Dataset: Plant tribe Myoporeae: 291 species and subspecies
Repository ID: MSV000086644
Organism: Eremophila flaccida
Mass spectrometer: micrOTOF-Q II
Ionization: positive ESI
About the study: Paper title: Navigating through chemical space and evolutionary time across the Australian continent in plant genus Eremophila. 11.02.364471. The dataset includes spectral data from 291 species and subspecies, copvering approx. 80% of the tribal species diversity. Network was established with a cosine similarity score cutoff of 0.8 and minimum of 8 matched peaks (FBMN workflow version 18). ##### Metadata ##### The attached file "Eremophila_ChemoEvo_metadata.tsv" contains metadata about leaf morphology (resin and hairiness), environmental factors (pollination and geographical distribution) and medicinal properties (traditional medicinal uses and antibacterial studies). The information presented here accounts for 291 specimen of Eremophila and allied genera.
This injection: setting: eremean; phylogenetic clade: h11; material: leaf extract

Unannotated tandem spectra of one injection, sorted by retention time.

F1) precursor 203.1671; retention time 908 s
peaks:
  67.0543: 39
  69.0695: 40
  77.0378: 13
  79.0557: 38
  81.0700: 66
  82.0709: 9
  83.0858: 6
  91.0540: 49
  93.0695: 42
  95.0858: 40
  96.0860: 5
  105.0702: 95
  106.0737: 9
  107.0854: 29
  109.1003: 42
  110.1196: 6
  117.0694: 8
  118.0754: 12
  119.0853: 100
  120.0869: 7
  120.9566: 5
  121.0994: 19
  123.1151: 7
  131.0847: 10
  133.1014: 54
  135.1136: 12
  145.1022: 20
  147.1168: 40
  148.1202: 9
  159.1295: 9
  160.1198: 12
  161.1314: 20
  162.1337: 7
  163.1584: 5
  173.1265: 9
  175.1609: 12

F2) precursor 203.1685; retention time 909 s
peaks:
  67.0536: 25
  69.0699: 17
  77.0460: 11
  79.0540: 29
  81.0687: 66
  82.0698: 5
  91.0545: 42
  93.0702: 27
  95.0851: 54
  105.0697: 72
  106.0726: 6
  107.0853: 39
  109.1033: 42
  117.0680: 13
  119.0846: 100
  120.0872: 8
  121.1034: 20
  121.1333: 5
  122.1123: 4
  123.1152: 7
  131.0828: 5
  132.0940: 4
  133.1051: 21
  135.1138: 8
  145.1010: 19
  146.1039: 5
  147.1176: 30
  158.1031: 4
  159.1205: 8
  159.1633: 5
  160.1270: 10
  161.1345: 8

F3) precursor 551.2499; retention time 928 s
peaks:
  95.0863: 7
  161.1572: 6
  203.1818: 21
  204.1856: 8
  267.0630: 9
  270.0456: 7
  271.0526: 17
  289.0712: 10
  317.0735: 6
  331.0818: 100
  332.0913: 14

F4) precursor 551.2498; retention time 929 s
peaks:
  81.0672: 6
  93.0667: 4
  95.0860: 6
  147.1212: 5
  165.0095: 6
  201.1677: 5
  203.1766: 26
  243.0895: 5
  267.0661: 5
  269.0805: 5
  271.0523: 9
  289.0681: 7
  318.0601: 5
  327.0774: 6
  331.0804: 100
  332.0892: 15
  332.1504: 6
  443.2074: 4

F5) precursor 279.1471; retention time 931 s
peaks:
  109.0727: 6
  117.0359: 11
  121.0651: 6
  145.0275: 73
  146.0279: 7
  149.0569: 9
  177.0544: 100
  178.0616: 9
  195.0589: 5

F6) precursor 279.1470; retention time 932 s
peaks:
  89.0390: 8
  117.0319: 12
  145.0274: 64
  146.0402: 4
  149.0572: 7
  163.0343: 4
  177.0537: 100
  178.0607: 11
  195.0826: 5

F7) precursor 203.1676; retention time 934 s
peaks:
  67.0561: 36
  69.0694: 49
  77.0381: 15
  79.0528: 36
  81.0688: 89
  83.0841: 16
  91.0543: 38
  93.0695: 100
  95.0851: 91
  96.0874: 7
  97.1013: 6
  105.0435: 7
  105.0706: 85
  107.0860: 77
  108.0891: 5
  109.1011: 69
  119.0853: 60
  121.1013: 98
  123.1165: 30
  131.0818: 5
  133.1057: 23
  135.1161: 28
  137.1416: 7
  145.1073: 9
  147.1190: 21
  148.1192: 6
  149.1336: 38
  160.1221: 6
  161.1405: 7
  163.1483: 5

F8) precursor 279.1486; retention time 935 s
peaks:
  95.0903: 2
  117.0339: 11
  122.1085: 3
  145.0282: 55
  146.0349: 4
  149.0583: 8
  177.0522: 100
  178.0578: 7
  195.0618: 3

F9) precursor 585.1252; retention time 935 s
peaks:
  107.0483: 10
  149.0571: 8
  153.0273: 4
  163.0748: 11
  169.0135: 21
  213.0510: 4
  238.0481: 4
  241.0524: 6
  255.0666: 19
  256.0762: 7
  256.1325: 5
  257.0842: 11
  269.0449: 100
  270.0538: 19
  271.0517: 5
  287.0700: 11
  287.1104: 5
  329.0647: 15
  333.0385: 4

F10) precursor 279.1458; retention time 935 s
peaks:
  89.0367: 5
  95.0939: 5
  115.0523: 4
  117.0305: 11
  145.0284: 61
  146.0283: 15
  149.0544: 7
  177.0547: 100
  178.0582: 9
  195.0681: 6
  213.0744: 4
  245.1301: 5

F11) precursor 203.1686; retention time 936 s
peaks:
  67.0542: 30
  69.0713: 28
  77.0374: 10
  79.0548: 36
  81.0690: 71
  83.0842: 6
  91.0529: 34
  93.0702: 71
  94.0759: 5
  95.0850: 69
  96.0845: 5
  97.1067: 6
  103.0547: 8
  105.0696: 100
  106.0761: 5
  107.0854: 85
  109.1015: 41
  111.1348: 5
  119.0854: 64
  120.0884: 5
  121.1012: 41
  121.1460: 5
  123.1147: 7
  131.0822: 8
  133.1030: 44
  134.1038: 14
  135.1188: 14
  145.0974: 10
  147.1175: 39
  148.1259: 10
  149.1336: 9
  157.1000: 6
  160.1227: 6
  161.1440: 5
  188.1837: 5

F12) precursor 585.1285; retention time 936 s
peaks:
  149.0582: 3
  150.0606: 3
  153.0174: 3
  163.0743: 17
  169.0108: 15
  169.0476: 5
  241.0494: 3
  255.0668: 25
  256.0653: 4
  257.0810: 17
  257.1747: 3
  258.0957: 2
  263.1624: 3
  269.0436: 100
  270.0474: 11
  270.1349: 4
  271.0439: 3
  287.0507: 8
  288.0608: 4
  311.0919: 4
  329.0679: 7

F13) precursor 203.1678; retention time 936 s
peaks:
  53.0373: 5
  65.0375: 9
  67.0526: 44
  69.0672: 20
  77.0366: 14
  79.0544: 29
  81.0699: 67
  83.0899: 7
  91.0547: 31
  92.0572: 5
  93.0707: 63
  95.0857: 60
  96.0878: 4
  105.0702: 100
  106.0730: 15
  107.0861: 46
  109.1006: 33
  119.0857: 74
  120.1035: 4
  121.1013: 37
  123.1172: 15
  129.0800: 4
  131.0844: 8
  133.1001: 50
  133.1757: 4
  135.1213: 8
  145.0972: 11
  147.1171: 39
  148.1313: 5
  149.1302: 15
  159.1203: 10
  160.1295: 4
  161.1311: 8

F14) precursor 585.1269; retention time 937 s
peaks:
  149.0550: 5
  153.0253: 4
  163.0760: 8
  166.9861: 4
  169.0118: 22
  213.0491: 5
  241.0526: 6
  255.0661: 30
  256.0742: 12
  257.0849: 16
  269.0456: 100
  270.0437: 20
  271.0496: 7
  287.0575: 10
  287.1165: 4
  329.0673: 10

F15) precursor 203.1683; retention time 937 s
peaks:
  67.0540: 38
  69.0691: 26
  77.0376: 5
  79.0539: 41
  81.0688: 60
  82.0710: 7
  91.0541: 31
  93.0703: 60
  94.0753: 5
  95.0571: 4
  95.0845: 46
  96.0905: 5
  97.1003: 5
  105.0705: 100
  106.0706: 7
  107.0847: 57
  109.1016: 44
  110.1043: 7
  117.0704: 6
  119.0851: 47
  120.0875: 5
  121.1013: 42
  123.1185: 6
  131.0857: 8
  133.1012: 49
  134.1029: 7
  135.1157: 12
  145.1013: 13
  146.1096: 6
  147.1169: 33
  148.1212: 5
  149.1386: 5
  160.1253: 16
  161.1290: 12
  173.1111: 6

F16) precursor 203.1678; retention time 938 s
peaks:
  67.0532: 26
  69.0689: 43
  69.0923: 4
  77.0378: 9
  79.0556: 20
  81.0693: 52
  82.0743: 5
  83.0803: 6
  91.0546: 49
  93.0716: 41
  94.0716: 5
  95.0857: 46
  97.1024: 5
  103.0525: 6
  105.0704: 100
  106.0744: 7
  107.0857: 50
  108.0876: 9
  109.1008: 44
  109.1434: 6
  110.1022: 6
  118.0777: 4
  119.0861: 39
  120.0900: 7
  121.1010: 45
  123.1163: 20
  133.0997: 58
  134.1059: 6
  135.1167: 12
  145.1032: 4
  147.1170: 36
  148.1233: 7
  149.1324: 11
  159.1127: 5
  160.1232: 8
  161.1292: 12

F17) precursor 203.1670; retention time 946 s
peaks:
  65.0404: 4
  67.0538: 42
  69.0696: 42
  77.0383: 14
  79.0531: 46
  81.0700: 75
  82.0408: 4
  83.0847: 13
  83.1111: 5
  91.0541: 31
  93.0701: 100
  95.0852: 100
  96.0919: 4
  97.1057: 6
  105.0703: 38
  106.0773: 7
  107.0849: 97
  109.0496: 5
  109.1020: 78
  110.1028: 5
  111.1177: 9
  117.0680: 6
  118.0789: 3
  119.0862: 23
  121.1016: 62
  123.1167: 25
  131.0851: 5
  133.1030: 16
  135.1172: 41
  137.1328: 5
  145.1160: 6
  146.1056: 4
  147.1151: 30
  149.1329: 44
  161.1302: 11
  163.1505: 6

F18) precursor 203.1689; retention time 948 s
peaks:
  67.0537: 44
  69.0699: 40
  77.0359: 10
  79.0537: 35
  81.0701: 75
  83.0860: 14
  91.0550: 46
  92.0563: 5
  93.0701: 80
  94.0735: 4
  95.0849: 100
  97.1047: 4
  105.0412: 6
  105.0712: 74
  106.0721: 7
  107.0852: 92
  109.1007: 79
  110.1056: 4
  111.1141: 5
  117.0667: 10
  119.0849: 54
  120.0870: 6
  121.1012: 46
  121.1352: 5
  123.1146: 14
  133.0998: 18
  133.1362: 5
  135.1169: 29
  145.1043: 12
  147.1168: 34
  148.1185: 10
  149.1321: 26
  160.1205: 7
  161.1292: 7
  163.1519: 7
  175.1468: 5

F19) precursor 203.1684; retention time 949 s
peaks:
  65.0376: 9
  67.0531: 50
  69.0694: 61
  77.0384: 15
  79.0544: 31
  81.0691: 79
  83.0845: 13
  91.0546: 53
  92.0590: 8
  93.0689: 96
  95.0861: 96
  97.1010: 5
  105.0695: 100
  106.0740: 15
  107.0867: 80
  109.0693: 6
  109.1006: 79
  111.1150: 12
  117.0713: 9
  119.0858: 60
  121.1016: 66
  123.1169: 16
  131.0874: 12
  132.0936: 5
  133.0997: 32
  135.1163: 26
  136.1146: 5
  145.1022: 19
  147.1183: 60
  148.1205: 15
  149.1321: 31
  160.1225: 5
  161.1350: 8
  162.1296: 8
  163.1552: 11
  188.1523: 5

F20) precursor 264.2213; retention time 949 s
peaks:
  60.0447: 9
  69.0703: 5
  81.0699: 20
  93.0705: 17
  95.0852: 12
  107.0876: 13
  109.1016: 10
  119.0776: 5
  121.1015: 100
  122.1039: 7
  123.1175: 7
  131.1033: 4
  135.1178: 5
  149.1329: 24
  205.1992: 9

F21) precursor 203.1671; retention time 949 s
peaks:
  65.0394: 5
  67.0535: 53
  69.0684: 30
  77.0396: 5
  79.0522: 34
  81.0708: 65
  83.0840: 15
  91.0556: 47
  92.0582: 4
  93.0698: 78
  95.0852: 89
  97.1015: 6
  105.0695: 100
  106.0731: 8
  107.0859: 61
  108.0880: 4
  109.1014: 63
  117.0692: 4
  119.0854: 61
  120.0885: 5
  121.1012: 34
  123.1140: 29
  131.0830: 5
  133.1015: 22
  134.1000: 5
  135.1156: 20
  145.1071: 12
  147.1174: 49
  148.1159: 12
  149.1297: 17
  160.1236: 4
  161.1304: 16
  163.1427: 7
  203.1705: 6

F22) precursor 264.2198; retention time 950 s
peaks:
  60.0445: 15
  69.0670: 8
  79.0532: 7
  81.0692: 42
  82.0745: 3
  83.0822: 3
  91.0568: 3
  93.0702: 15
  95.0872: 18
  107.0850: 8
  109.0986: 13
  121.1002: 100
  122.1049: 8
  123.1161: 8
  134.0406: 3
  135.1175: 7
  149.1326: 25
  150.1347: 5
  174.1303: 3
  205.1899: 14

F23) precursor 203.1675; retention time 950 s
peaks:
  67.0542: 24
  69.0697: 19
  77.0386: 7
  79.0529: 22
  81.0696: 52
  82.0823: 4
  83.0847: 9
  91.0543: 51
  93.0701: 70
  94.0884: 3
  95.0857: 64
  104.0846: 4
  105.0700: 100
  106.0759: 4
  107.0838: 53
  109.1014: 36
  111.1190: 3
  117.0704: 4
  119.0854: 46
  120.0907: 4
  121.1006: 41
  123.1181: 12
  131.0847: 9
  132.1074: 8
  133.1017: 19
  135.1154: 16
  137.0901: 4
  145.0991: 7
  146.1039: 4
  147.1167: 55
  148.1214: 8
  149.1293: 7
  159.1229: 4
  161.1313: 12
  163.1495: 4
  173.1287: 3

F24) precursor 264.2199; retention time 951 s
peaks:
  60.0449: 9
  67.0566: 3
  69.0702: 4
  79.0541: 2
  81.0684: 44
  82.0721: 2
  83.0497: 2
  83.0860: 4
  91.0525: 2
  93.0700: 18
  94.0712: 2
  95.0867: 13
  96.0873: 1
  97.1018: 4
  105.0675: 2
  107.0858: 12
  108.0948: 1
  109.1019: 11
  110.1058: 2
  121.1009: 100
  122.1061: 6
  123.1168: 8
  135.1147: 9
  147.1144: 2
  149.1325: 27
  150.1409: 3
  163.1442: 2
  205.1945: 11
  206.1964: 2

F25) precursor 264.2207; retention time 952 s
peaks:
  60.0448: 13
  67.0548: 1
  69.0698: 4
  77.0398: 1
  79.0531: 3
  81.0691: 28
  82.0698: 2
  83.0819: 1
  91.0526: 2
  93.0695: 16
  94.0735: 1
  95.0856: 15
  97.0992: 3
  105.0657: 1
  107.0861: 14
  108.0881: 1
  109.1027: 8
  110.1056: 1
  111.1193: 2
  121.1009: 100
  122.1059: 9
  123.1151: 6
  135.1173: 10
  136.1192: 2
  149.1322: 25
  150.1411: 1
  163.1505: 2
  205.1960: 12
  206.1998: 1

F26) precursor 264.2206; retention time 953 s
peaks:
  60.0445: 11
  67.0542: 2
  69.0699: 5
  71.0857: 1
  77.0387: 1
  79.0541: 3
  81.0694: 36
  82.0724: 3
  83.0850: 2
  91.0540: 2
  93.0702: 20
  94.0729: 2
  95.0864: 13
  97.0994: 2
  105.0705: 1
  107.0850: 13
  109.1014: 9
  111.1146: 2
  121.1014: 100
  122.1044: 10
  123.1163: 10
  135.1166: 8
  137.1295: 1
  149.1324: 28
  150.1367: 3
  163.1462: 4
  205.1943: 11
  206.2033: 1

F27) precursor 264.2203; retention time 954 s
peaks:
  60.0454: 8
  61.0442: 1
  67.0550: 2
  69.0692: 7
  77.0409: 1
  79.0515: 4
  81.0698: 33
  82.0735: 3
  83.0833: 4
  91.0538: 3
  93.0704: 18
  94.0740: 2
  95.0858: 13
  97.1027: 4
  107.0852: 13
  109.1009: 10
  110.1048: 2
  111.1097: 1
  121.1007: 100
  122.1045: 12
  123.1170: 4
  135.1157: 9
  137.1344: 2
  149.1322: 27
  150.1413: 2
  163.1501: 3
  164.1526: 2
  205.1926: 13
  206.1990: 3

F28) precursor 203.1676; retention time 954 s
peaks:
  65.0394: 4
  67.0532: 25
  69.0680: 11
  77.0377: 8
  79.0533: 27
  81.0695: 49
  82.0742: 4
  83.0878: 3
  91.0549: 53
  93.0705: 54
  95.0859: 50
  96.0918: 3
  103.0531: 6
  105.0695: 100
  106.0755: 9
  107.0854: 41
  109.0999: 25
  117.0686: 12
  119.0845: 68
  120.0878: 6
  121.1012: 28
  123.1154: 10
  124.1216: 4
  131.0832: 12
  133.0996: 28
  134.1007: 8
  135.1146: 11
  145.1006: 12
  147.1153: 72
  148.1185: 9
  149.1344: 5
  159.1194: 4
  160.1237: 5
  161.1347: 15
  173.1303: 5
  175.1510: 7

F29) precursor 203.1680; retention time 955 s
peaks:
  67.0548: 25
  69.0708: 12
  77.0375: 5
  79.0538: 21
  81.0698: 35
  91.0549: 42
  92.0586: 8
  93.0696: 38
  94.0746: 4
  95.0853: 40
  96.0874: 3
  103.0516: 3
  105.0696: 100
  106.0736: 9
  107.0857: 26
  109.1009: 20
  117.0694: 6
  118.0769: 3
  119.0854: 59
  120.0900: 7
  121.1021: 24
  123.1139: 5
  131.0831: 13
  132.0910: 3
  133.1015: 31
  134.1054: 6
  135.1181: 7
  145.0990: 9
  147.1159: 60
  148.1243: 4
  149.1307: 5
  159.1172: 4
  160.1318: 4
  161.1296: 10
  173.1317: 3
  175.1435: 5

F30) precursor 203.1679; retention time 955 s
peaks:
  65.0368: 4
  67.0534: 22
  69.0701: 15
  77.0384: 8
  79.0536: 24
  81.0695: 35
  83.0857: 3
  91.0538: 52
  93.0705: 33
  95.0855: 30
  96.0875: 3
  105.0701: 100
  106.0756: 8
  107.0848: 31
  109.1005: 24
  117.0699: 5
  119.0856: 59
  120.0882: 6
  121.1013: 20
  122.1037: 3
  123.1175: 5
  131.0865: 14
  132.0914: 5
  133.1008: 44
  134.1031: 6
  135.1183: 4
  145.1018: 11
  146.1067: 4
  147.1165: 60
  148.1192: 9
  159.1174: 4
  160.1235: 5
  161.1330: 14
  162.1365: 4
  173.1291: 4
  175.1455: 4

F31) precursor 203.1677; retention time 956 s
peaks:
  67.0542: 20
  69.0700: 11
  77.0377: 4
  79.0541: 18
  80.0575: 2
  81.0701: 29
  83.0848: 2
  91.0546: 46
  92.0584: 3
  93.0704: 18
  95.0849: 27
  103.0540: 3
  105.0693: 100
  106.0744: 9
  107.0858: 18
  109.1002: 20
  117.0708: 5
  119.0859: 47
  120.0889: 5
  121.1007: 16
  123.1189: 6
  131.0856: 7
  133.1003: 36
  134.1034: 5
  135.1179: 3
  145.1009: 12
  146.1044: 3
  147.1168: 46
  148.1213: 6
  149.1316: 2
  159.1173: 6
  160.1234: 3
  161.1329: 13
  162.1337: 3
  173.1319: 4
  175.1465: 3

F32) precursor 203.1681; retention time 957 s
peaks:
  67.0541: 17
  69.0693: 11
  77.0374: 7
  79.0535: 17
  81.0695: 28
  82.0727: 3
  83.0847: 2
  91.0551: 42
  93.0699: 22
  95.0858: 26
  96.0873: 3
  103.0559: 2
  105.0696: 100
  106.0730: 7
  107.0864: 12
  109.1008: 19
  117.0688: 6
  118.0743: 3
  119.0857: 58
  120.0892: 5
  121.1007: 13
  123.1186: 5
  131.0868: 6
  132.0925: 3
  133.1003: 33
  134.1058: 4
  135.1153: 5
  145.1013: 9
  146.1059: 4
  147.1165: 50
  148.1199: 9
  159.1158: 6
  160.1210: 4
  161.1319: 14
  173.1331: 3
  175.1485: 3

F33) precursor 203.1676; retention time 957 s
peaks:
  67.0538: 18
  69.0697: 11
  77.0383: 5
  79.0543: 16
  81.0692: 27
  82.0733: 2
  83.0859: 3
  91.0538: 37
  92.0572: 3
  93.0703: 21
  95.0847: 28
  103.0541: 3
  105.0699: 100
  106.0741: 8
  107.0856: 16
  109.1013: 19
  117.0690: 6
  119.0856: 48
  120.0895: 6
  121.1016: 13
  123.1162: 5
  131.0848: 8
  132.0915: 3
  133.1003: 39
  134.1044: 3
  135.1175: 4
  145.1018: 9
  147.1165: 48
  148.1211: 7
  159.1174: 4
  160.1273: 3
  161.1321: 12
  162.1345: 3
  173.1341: 2
  174.1368: 2
  175.1480: 6

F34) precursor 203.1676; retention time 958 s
peaks:
  65.0372: 2
  67.0545: 15
  69.0700: 10
  77.0381: 5
  79.0543: 18
  81.0689: 27
  83.0849: 2
  91.0547: 39
  92.0567: 3
  93.0696: 22
  94.0726: 2
  95.0858: 28
  96.0887: 2
  103.0558: 2
  105.0696: 100
  106.0738: 8
  107.0859: 19
  109.1013: 20
  117.0706: 5
  118.0754: 2
  119.0851: 52
  120.0893: 5
  121.1006: 12
  123.1149: 5
  131.0843: 8
  132.0914: 3
  133.1004: 41
  134.1072: 3
  135.1167: 5
  145.1015: 10
  147.1165: 52
  148.1210: 6
  159.1163: 7
  160.1222: 4
  161.1333: 13
  175.1466: 4

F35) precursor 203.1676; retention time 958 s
peaks:
  65.0386: 2
  67.0539: 20
  69.0695: 11
  77.0379: 4
  79.0540: 16
  81.0692: 28
  83.0845: 3
  91.0547: 41
  92.0594: 4
  93.0694: 25
  95.0853: 34
  96.0888: 2
  103.0532: 2
  105.0698: 100
  106.0742: 10
  107.0850: 20
  108.0920: 2
  109.1011: 18
  117.0705: 6
  119.0858: 53
  120.0891: 7
  121.1007: 14
  123.1160: 6
  131.0850: 7
  132.0912: 4
  133.1012: 40
  134.1058: 4
  135.1145: 7
  145.1012: 10
  147.1161: 53
  148.1209: 8
  159.1159: 6
  160.1226: 6
  161.1327: 15
  162.1358: 2
  175.1488: 3

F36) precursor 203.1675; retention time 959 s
peaks:
  67.0540: 19
  69.0694: 12
  77.0383: 6
  79.0539: 19
  81.0693: 25
  82.0725: 2
  83.0883: 2
  91.0548: 43
  93.0701: 19
  95.0856: 34
  96.0911: 3
  105.0699: 100
  106.0737: 10
  107.0858: 15
  109.1021: 19
  117.0702: 5
  119.0853: 54
  120.0873: 6
  121.1007: 15
  123.1161: 5
  131.0871: 7
  132.0909: 4
  133.1009: 44
  134.1042: 6
  135.1153: 5
  145.1014: 9
  146.1074: 3
  147.1164: 56
  148.1196: 7
  159.1161: 6
  160.1238: 6
  161.1315: 12
  162.1358: 3
  173.1330: 3
  174.1396: 2
  175.1504: 3

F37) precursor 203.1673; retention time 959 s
peaks:
  65.0379: 3
  67.0535: 18
  69.0694: 14
  77.0377: 7
  79.0538: 16
  81.0698: 25
  83.0855: 2
  91.0538: 44
  92.0579: 3
  93.0702: 19
  94.0733: 2
  95.0865: 25
  96.0888: 3
  103.0545: 5
  105.0700: 100
  106.0732: 10
  107.0853: 19
  109.1019: 17
  117.0709: 5
  119.0851: 55
  120.0889: 4
  121.1008: 13
  123.1147: 3
  131.0848: 7
  132.0909: 4
  133.1009: 39
  134.1038: 3
  135.1155: 6
  145.1011: 13
  146.1077: 2
  147.1169: 51
  148.1207: 5
  159.1159: 4
  160.1224: 4
  161.1326: 14
  175.1480: 3

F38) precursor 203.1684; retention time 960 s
peaks:
  67.0533: 20
  69.0701: 10
  77.0386: 5
  79.0530: 15
  80.0564: 2
  81.0695: 29
  82.0730: 2
  91.0544: 41
  92.0577: 3
  93.0701: 25
  95.0856: 30
  105.0701: 100
  106.0755: 11
  107.0853: 18
  109.1007: 20
  117.0694: 8
  118.0740: 2
  119.0851: 52
  120.0899: 4
  121.1015: 12
  123.1178: 5
  131.0861: 9
  132.0893: 3
  133.1016: 39
  134.1071: 2
  135.1171: 4
  145.1016: 10
  147.1169: 61
  148.1207: 9
  149.1302: 3
  159.1154: 5
  160.1260: 4
  161.1331: 12
  162.1352: 3
  173.1357: 3
  175.1457: 4

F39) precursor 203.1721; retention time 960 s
peaks:
  67.0539: 18
  69.0688: 8
  77.0393: 5
  79.0538: 13
  81.0694: 26
  83.0813: 2
  91.0539: 43
  92.0585: 3
  93.0702: 27
  95.0853: 33
  96.0900: 3
  103.0530: 3
  105.0697: 100
  106.0734: 9
  107.0862: 18
  109.1002: 18
  117.0714: 5
  118.0774: 4
  119.0852: 49
  120.0896: 3
  121.1020: 11
  123.1147: 7
  131.0842: 9
  132.0953: 2
  133.1012: 35
  134.1053: 4
  135.1144: 5
  145.1017: 9
  147.1161: 51
  148.1204: 7
  149.1292: 2
  159.1187: 4
  160.1232: 4
  161.1319: 11
  173.1348: 2
  175.1478: 5

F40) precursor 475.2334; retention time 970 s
peaks:
  95.0840: 8
  109.1062: 8
  123.1206: 5
  203.1799: 15
  204.1787: 8
  255.0660: 100
  256.0661: 23
  269.0870: 9
  307.0952: 5
  333.1118: 6
